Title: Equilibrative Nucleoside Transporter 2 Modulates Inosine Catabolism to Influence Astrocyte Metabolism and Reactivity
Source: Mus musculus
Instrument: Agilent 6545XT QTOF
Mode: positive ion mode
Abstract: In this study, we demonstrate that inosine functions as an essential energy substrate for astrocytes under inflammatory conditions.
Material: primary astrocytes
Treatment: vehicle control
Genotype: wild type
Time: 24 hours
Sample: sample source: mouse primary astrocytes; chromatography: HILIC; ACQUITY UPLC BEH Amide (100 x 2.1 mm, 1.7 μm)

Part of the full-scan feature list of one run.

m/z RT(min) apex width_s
95.086 2.11 9.6e2 29
427.377 2.11 8.5e2 22
290.002 2.11 7.9e2 5
78.985 2.11 7.0e2 3
202.927 2.11 6.5e2 4
188.952 2.11 6.3e2 5
114.066 2.11 6.2e2 13
83.085 2.11 5.8e2 6
85.910 2.11 5.7e2 48
291.999 2.11 5.5e2 5
106.066 2.11 5.2e2 13
345.086 2.11 5.2e2 3
123.117 2.11 5.0e2 43
347.960 2.11 4.4e2 3
141.092 2.11 4.3e2 4
199.983 2.11 4.2e2 12
100.113 2.11 3.7e2 6
57.070 2.11 3.6e2 2
112.095 2.11 3.1e2 3
226.108 2.11 3.0e2 13
182.081 2.12 5.5e2 16
313.096 2.12 4.6e2 3
102.091 2.12 3.5e2 5
96.922 2.13 9.3e2 14
152.070 2.13 6.8e2 5
186.954 2.13 6.7e2 5
111.044 2.13 5.3e2 42
318.939 2.13 3.5e2 8
115.002 2.13 3.1e2 3
125.071 2.14 6.9e2 46
71.086 2.14 3.6e2 6
130.086 2.14 3.6e2 10
244.155 2.14 3.4e2 2
108.045 2.14 2.9e2 3
180.102 2.14 5.6e2 45
143.154 2.14 3.3e2 5
83.050 2.14 3.1e2 5
80.948 2.15 1.1e3 13
137.097 2.15 5.4e2 7
216.033 2.15 3.5e2 2
85.028 2.16 5.0e2 10
82.945 2.16 5.0e2 14
152.107 2.16 3.5e2 13
126.055 2.16 2.5e2 3
315.112 2.17 9.2e2 6
114.893 2.17 3.6e2 12
102.055 2.18 1.2e3 6
183.077 2.18 1.0e3 6
105.000 2.18 6.5e2 6
86.990 2.18 5.6e2 5
121.064 2.18 4.1e2 15
74.060 2.18 3.7e2 4
232.128 2.18 3.3e2 4
243.040 2.18 3.2e2 4
58.995 2.19 1.2e3 6
56.050 2.19 1.2e3 4
170.044 2.19 1.0e3 5
140.016 2.19 9.3e2 4
70.066 2.19 9.0e2 8
239.045 2.19 4.8e2 3
80.050 2.19 4.4e2 9
179.079 2.19 3.9e2 5
181.086 2.19 3.0e2 4
73.011 2.19 5.2e2 6
96.045 2.19 3.6e2 16
171.060 2.19 2.8e2 3
187.090 2.20 1.0e3 7
107.049 2.20 8.9e2 7
126.001 2.20 7.6e2 6
137.070 2.20 5.0e2 12
93.070 2.21 8.8e2 23
112.895 2.21 8.2e2 12
216.116 2.21 8.0e2 9
131.049 2.21 6.4e2 6
156.048 2.21 3.8e2 5
57.034 2.21 3.4e2 6
105.070 2.21 3.3e2 4
110.035 2.22 6.1e2 9
160.095 2.22 3.9e2 5
111.055 2.22 3.8e2 18
239.185 2.22 3.8e2 6
169.132 2.22 3.0e2 6
356.034 2.23 8.9e2 5
82.998 2.23 4.9e2 27
151.086 2.23 2.8e2 4
132.080 2.24 1.1e3 6
297.154 2.24 6.4e2 7
247.074 2.24 4.6e2 9
156.077 2.24 4.0e2 7
144.081 2.24 3.4e2 3
135.030 2.24 1.1e3 9
111.080 2.24 6.4e2 8
242.130 2.24 4.4e2 17
155.107 2.24 3.7e2 13
146.060 2.25 7.8e2 8
205.097 2.25 6.1e2 8
240.043 2.25 5.8e2 4
196.053 2.25 3.6e2 3
337.142 2.26 3.4e2 4
135.081 2.26 2.7e2 4
